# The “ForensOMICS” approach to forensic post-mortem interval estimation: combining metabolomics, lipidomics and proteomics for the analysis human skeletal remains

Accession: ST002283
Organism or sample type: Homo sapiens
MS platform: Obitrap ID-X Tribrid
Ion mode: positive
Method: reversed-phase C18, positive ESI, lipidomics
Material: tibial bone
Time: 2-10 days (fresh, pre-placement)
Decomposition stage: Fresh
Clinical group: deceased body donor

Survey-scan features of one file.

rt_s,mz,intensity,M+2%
818,946.6555,9.7e5,-
818,792.7096,9.0e5,-
818,855.7420,8.9e5,-
818,716.5524,8.8e5,-
818,584.4377,8.7e5,-
818,583.7453,8.5e5,-
818,628.4641,7.9e5,-
818,564.0727,7.8e5,-
818,641.5401,7.8e5,-
818,625.7296,7.8e5,-
818,990.6825,7.5e5,-
818,774.6218,7.3e5,-
818,1012.1937,7.1e5,-
818,925.1430,7.0e5,-
818,686.1391,6.5e5,-
818,608.0990,6.4e5,-
818,862.8232,1.9e6,-
818,836.8071,1.3e6,-
818,504.7031,9.0e5,-
818,867.7783,7.7e5,-
818,890.8521,6.9e5,-
819,888.8383,7.9e5,-
819,841.7620,7.4e5,-
819,937.7483,1.9e6,-
819,844.7404,1.3e6,-
819,961.8268,9.3e5,-
823,1140.8204,3.8e6,28
823,746.5642,3.5e6,-
823,1184.8466,3.3e6,27
823,644.4956,3.2e6,-
823,728.5896,3.2e6,-
823,879.7434,2.8e6,-
823,861.6711,2.7e6,-
823,744.5845,2.6e6,-
823,688.5220,2.3e6,-
823,527.4363,2.2e6,-
823,700.5583,2.2e6,-
823,877.6660,2.1e6,-
823,888.1123,2.0e6,-
823,540.4484,1.9e6,-
